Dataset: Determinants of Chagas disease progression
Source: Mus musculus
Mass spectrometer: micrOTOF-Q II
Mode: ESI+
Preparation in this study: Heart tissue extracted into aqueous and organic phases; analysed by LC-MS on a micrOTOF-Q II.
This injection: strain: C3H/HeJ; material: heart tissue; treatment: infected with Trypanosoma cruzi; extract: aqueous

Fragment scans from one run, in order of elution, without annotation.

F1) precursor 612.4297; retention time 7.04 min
mz,intensity
425.3216,100
117.1037,96
447.2887,78
175.1369,61
331.2170,60
389.2562,59
563.3884,54
313.2073,52
610.3809,50
233.1833,46
609.4037,46
609.8994,45
564.3841,42
207.8151,40
477.2946,38
275.1561,37
184.0828,33
603.4012,29
606.6155,29
199.0155,27
448.3066,27
108.1046,27

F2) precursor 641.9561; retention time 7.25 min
mz,intensity
389.2475,100
447.2975,84
640.4176,57
233.1816,45
331.2119,39
621.4167,39
117.1058,37
371.2438,36
505.3360,35
563.3716,30
506.3369,30
640.0077,29
99.0954,27
184.0884,27
313.1973,26
507.3301,25
638.1557,25
115.0888,24
622.4048,22
638.4199,20
224.1675,19
405.2097,19

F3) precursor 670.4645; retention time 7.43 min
mz,intensity
670.4576,100
447.2969,2
389.2589,2
505.3381,2
622.0285,1
117.1085,1
667.4592,1
621.4134,1
215.1478,1
563.3763,1
667.7870,1
331.2139,1
233.1860,1
99.0961,1
313.2025,1
448.2926,1
668.1242,1
371.2504,1
445.2874,1

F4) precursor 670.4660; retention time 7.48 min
mz,intensity
117.1058,100
389.2511,89
667.4395,87
667.7803,86
622.0263,81
621.4067,77
447.2894,68
505.3349,66
563.3694,55
668.1141,48
313.2007,48
622.4325,47
371.2377,47
331.2143,46
668.7747,41
668.4584,41
667.1718,38
390.2657,38
429.2743,30
175.1431,29
666.8729,28
184.0826,27

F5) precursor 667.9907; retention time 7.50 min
mz,intensity
622.0295,100
389.2527,68
447.2911,66
505.3316,54
664.4196,53
623.0309,51
621.4139,45
665.4218,43
233.1793,42
115.0872,41
371.2395,39
664.6768,29
372.2323,28
387.2327,27
215.1562,27
313.2119,26
133.1013,25
175.1478,25
563.3819,25
664.8775,24
666.4557,24
445.2726,23

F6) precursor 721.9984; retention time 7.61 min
mz,intensity
721.9940,100
184.0857,11
720.4901,8
389.2556,6
361.2806,6
282.2875,6
438.2933,6
577.5085,5
117.1068,5
467.3110,5
447.2927,4
364.2594,3
505.3467,3
244.1771,3
233.1834,3
349.2619,3
341.3129,3
331.2168,2
409.2617,2
549.3528,2
563.3857,2
469.2946,2

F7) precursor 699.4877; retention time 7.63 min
mz,intensity
699.4783,100
117.1058,2
447.2925,2
389.2574,1
505.3438,1
679.4543,1
563.3824,1
621.4182,1
697.1453,1
175.1404,1
487.3228,1
564.3759,1
561.3533,1
99.0970,1
448.2970,1
371.2459,1
184.0862,1
244.1749,1

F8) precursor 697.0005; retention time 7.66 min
mz,intensity
389.2554,100
117.1047,82
505.3330,72
447.2949,72
693.4515,62
563.3744,60
621.4200,53
694.1264,51
679.4530,47
331.2187,46
695.4545,38
390.2612,37
693.7896,31
694.4519,31
445.2743,30
115.0890,27
387.2437,25
561.3533,25
175.1438,24
313.2157,22
244.1780,21
233.1863,20

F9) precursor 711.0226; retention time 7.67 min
mz,intensity
707.4609,100
707.9640,80
708.4661,69
708.1238,29
708.9622,22
708.7905,21
709.4567,20
663.4496,17
389.2514,14
607.3869,14
233.1832,12
664.4620,11
563.3742,10
505.3409,9
447.2961,8
621.4139,7
117.1043,5
331.2243,5
551.3210,5
709.1086,5
608.3888,4
429.2799,4

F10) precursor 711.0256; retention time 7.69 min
mz,intensity
708.4667,100
707.4592,83
707.9621,64
708.1247,43
663.4559,32
708.7946,30
709.4670,19
607.3867,17
664.4555,17
708.9689,15
447.2981,15
709.1282,13
505.3404,11
389.2524,9
679.4584,8
551.3293,7
619.4045,7
117.1039,6
244.1737,6
563.3723,6
291.2173,6
175.1413,6

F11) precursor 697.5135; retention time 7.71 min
mz,intensity
694.1215,100
694.4537,52
447.2926,47
693.7844,43
563.3727,32
695.4388,32
313.2055,30
389.2549,28
693.4570,23
233.1891,23
115.0934,23
505.3428,20
680.4496,16
695.2281,16
184.0811,15
506.3343,14
619.4105,14
117.1085,14
244.1745,14
693.1996,13
371.2501,13
621.4296,13

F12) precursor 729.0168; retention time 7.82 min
mz,intensity
184.0839,100
727.4750,71
726.1603,57
725.8246,54
726.4906,47
447.2906,44
725.4876,42
505.3343,40
389.2521,37
117.1065,35
621.4113,32
563.3694,29
679.4586,24
273.1897,22
175.1426,21
337.2733,21
680.4474,20
390.2586,18
233.1827,16
331.2125,14
726.8337,14
448.2973,14

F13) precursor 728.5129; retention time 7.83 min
mz,intensity
447.2915,100
726.1610,87
725.8226,81
389.2533,76
621.4083,71
184.0824,65
505.3311,55
726.4912,49
725.4883,48
117.1038,45
563.3710,45
679.4513,44
233.1785,39
175.1436,29
273.6972,29
313.1995,28
331.2128,28
448.2938,27
506.3314,27
244.1708,27
622.4116,25
390.2528,25

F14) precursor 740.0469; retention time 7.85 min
mz,intensity
736.4793,100
736.9788,98
737.4824,71
737.9769,28
184.0835,19
447.2913,16
738.4821,15
505.3273,14
599.4989,10
563.3663,10
679.4536,10
621.4077,9
601.5125,9
389.2526,9
273.1917,9
117.1051,9
603.5316,9
331.2139,9
233.1811,7
186.1347,6
215.1579,5
561.3558,5

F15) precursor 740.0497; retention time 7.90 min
mz,intensity
736.4878,100
736.9891,87
737.4950,75
184.0826,40
737.9877,27
117.1052,25
599.5025,24
738.4940,23
603.5340,21
601.5189,20
389.2568,17
563.3734,13
621.4190,13
447.2974,13
600.5103,11
233.1851,10
185.0891,10
679.4595,10
736.8309,10
371.2424,9
505.3380,9
735.9776,9

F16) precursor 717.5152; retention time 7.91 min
mz,intensity
575.5006,100
184.0851,94
713.9704,73
389.2551,51
577.5086,49
447.2884,46
714.4710,46
115.0907,42
621.4193,39
505.3344,35
117.1092,34
714.9694,30
313.2072,29
713.8094,26
715.9647,25
282.2786,24
467.3038,24
561.3669,24
576.5126,23
679.4622,23
448.2988,23
715.4523,22

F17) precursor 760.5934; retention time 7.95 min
mz,intensity
184.0850,100
757.5169,38
758.0178,37
758.5220,20
125.0138,11
759.0205,7
185.0866,7

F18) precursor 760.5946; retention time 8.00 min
mz,intensity
757.5200,100
758.0215,89
758.5228,42
184.0851,41
759.0239,18
125.0130,3
185.0871,2

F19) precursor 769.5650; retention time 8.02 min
mz,intensity
766.0053,100
766.5056,95
627.5314,72
767.0096,40
628.5345,33
765.5040,30
769.5536,30
767.5025,28
767.1571,24
625.5159,24
447.2961,19
766.8270,19
389.2534,16
563.3741,16
117.1036,15
626.5193,14
505.3343,13
341.3087,13
215.1564,12
629.5427,12
233.1852,11
621.4159,11

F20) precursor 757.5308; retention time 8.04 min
mz,intensity
757.5253,100
184.0854,18
447.2982,2
389.2581,2
563.3817,2
505.3396,2
679.4672,2
117.1068,1
621.4188,1
215.1564,1
737.5111,1
244.1754,1
331.2151,1
313.2060,1
233.1837,1
273.1953,1
185.0892,1
186.1344,1
622.4259,1
448.2995,1
175.1453,1
503.3222,1

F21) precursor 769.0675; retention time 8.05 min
mz,intensity
765.5128,100
766.0120,77
766.5124,52
627.5358,43
767.0156,24
769.0593,22
625.5198,20
628.5409,15
447.2987,14
767.5096,13
629.5477,11
341.3130,10
626.5239,10
184.0859,10
767.1597,10
505.3394,9
389.2591,9
233.1848,9
621.4158,8
215.1552,7
117.1067,7
244.1757,7

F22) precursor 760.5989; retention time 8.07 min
mz,intensity
757.5234,100
758.0244,90
758.5262,40
184.0862,32
759.0260,14
757.0181,11
125.0145,4
756.5131,3
185.0888,3

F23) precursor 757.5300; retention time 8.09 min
mz,intensity
757.5213,100
184.0852,35
389.2539,2
447.2952,2
505.3350,2
756.0071,2
233.1829,2
755.5132,2
621.4160,1
679.4684,1
563.3780,1
737.5098,1
117.1073,1
185.0898,1
244.1742,1
448.3055,1
313.2058,1
561.3599,1
496.3347,1
735.4972,1

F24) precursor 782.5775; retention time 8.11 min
mz,intensity
184.0852,100
779.5295,15
779.8656,10
125.0134,10
780.1923,7
780.5266,6
780.0441,4
779.0091,4
185.0893,4
447.2946,3
599.5028,3
577.5148,3
780.8610,3

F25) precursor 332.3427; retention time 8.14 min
mz,intensity
240.2787,100
91.0733,15
273.1320,14

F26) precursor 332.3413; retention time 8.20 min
mz,intensity
332.3370,100
240.2783,50
91.0705,40
329.2007,24
241.2781,16

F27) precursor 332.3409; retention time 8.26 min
mz,intensity
332.3405,100
240.2812,64
91.0691,21
329.2103,21
241.2820,11

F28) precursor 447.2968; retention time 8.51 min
mz,intensity
445.2562,100
375.2273,10
399.2334,10

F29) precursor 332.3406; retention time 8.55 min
mz,intensity
329.3313,100
91.1022,54

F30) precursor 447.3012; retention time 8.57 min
mz,intensity
445.4327,100
345.3221,20

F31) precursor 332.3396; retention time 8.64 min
mz,intensity
240.5166,100
241.5194,37
91.1599,34
329.5192,17
245.5176,13

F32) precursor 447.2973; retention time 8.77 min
mz,intensity
445.5924,100
345.4459,30
389.5323,12
346.4466,10

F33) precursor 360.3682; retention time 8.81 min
mz,intensity
91.0867,100
313.2555,81

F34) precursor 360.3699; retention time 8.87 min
mz,intensity
268.2074,100
269.2117,13
313.0921,10
91.0363,7
129.0325,7
255.0596,5

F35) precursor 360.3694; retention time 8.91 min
mz,intensity
268.0575,100
269.0647,18
90.9870,17
312.9122,16

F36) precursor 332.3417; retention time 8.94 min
mz,intensity
240.0425,100
90.9789,32
328.8736,24
241.0422,18
258.9236,13
329.8786,7

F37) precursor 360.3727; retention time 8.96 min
mz,intensity
268.0459,100
358.8607,49
90.9813,20
269.0524,15
312.9075,9
315.8897,6

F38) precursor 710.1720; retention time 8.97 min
mz,intensity
706.1307,100
706.7737,92
705.7979,77
707.1097,62
706.4679,55
707.4462,51
707.7736,42
705.4650,20
708.1172,9
388.8792,6
687.1279,6
708.4275,6
707.2863,5
608.7812,5
606.8004,4
686.7897,4
621.8086,4
447.8514,3
401.8614,3
465.8380,3
568.8304,3
562.8337,3

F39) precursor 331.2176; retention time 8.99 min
mz,intensity
240.1497,100
329.0207,35
91.0230,25
272.9683,12

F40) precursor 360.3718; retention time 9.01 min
mz,intensity
268.1627,100
91.0214,34
269.1676,20
314.0288,8
313.0361,7

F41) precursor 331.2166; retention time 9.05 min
mz,intensity
240.2538,100
91.0608,47
329.1556,38
241.2597,36

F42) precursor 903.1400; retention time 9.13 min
mz,intensity
900.9351,100
901.5783,83
900.5744,68
563.5730,66
900.4611,66
901.2541,53
679.6896,53
389.3909,48
244.2569,46
302.3163,41
273.2891,38
447.4480,38
117.1453,37
186.1932,34
900.2693,31
899.9279,31
215.2268,30
233.2618,27
795.8231,27
621.6349,26
506.5158,25
244.7621,24

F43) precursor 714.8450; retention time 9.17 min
mz,intensity
712.0113,100
563.8041,64
712.2879,62
713.0282,53
712.6904,48
699.5059,45
658.6115,40
712.3543,40
713.3449,39
525.7542,38
467.2197,33
710.0187,33
468.1678,32
555.8035,32
612.5535,32
692.9966,30
604.8599,29
621.8957,29

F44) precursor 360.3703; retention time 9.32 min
mz,intensity
268.5026,100
91.1369,32
269.5034,10
313.4416,9
270.5113,7
255.3689,5

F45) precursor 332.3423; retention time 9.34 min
mz,intensity
91.0923,100
329.2851,63
330.2745,39
152.1731,32
210.1887,32

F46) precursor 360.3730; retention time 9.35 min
mz,intensity
268.3715,100
269.3804,34
91.0921,16
313.2834,7

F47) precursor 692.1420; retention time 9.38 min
mz,intensity
689.3774,100
688.6444,88
689.1190,72
688.9373,55
692.1448,49
690.1454,48
273.2585,42
668.6227,39
687.8188,37
622.5693,33
447.4068,32
689.8817,32
541.5307,32
561.5026,31
533.4704,30
446.9040,30
621.5800,30
689.6242,30
446.3920,29
342.3040,28
389.3484,28
690.3736,28

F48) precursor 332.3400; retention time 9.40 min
mz,intensity
332.3352,100
240.2777,76
91.0712,34
329.1985,13
241.2740,6

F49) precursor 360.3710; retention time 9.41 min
mz,intensity
268.3090,100
91.0718,17
269.3149,16
304.2351,6
255.1634,5
357.1884,4

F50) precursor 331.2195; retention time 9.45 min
mz,intensity
240.2748,100
329.2006,33
91.0720,18
241.2882,12

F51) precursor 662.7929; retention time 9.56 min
mz,intensity
662.7844,100
438.2914,2
659.4408,1
460.3082,1
431.2721,1
563.3745,1
351.2344,1
433.2775,1
266.1828,1
373.2379,1
660.4133,1
402.2548,1
577.9034,1
518.3414,1
489.3260,1
612.4160,1
505.3311,1
496.3173,1
621.4196,1
645.6904,1
447.2899,1
642.6630,1
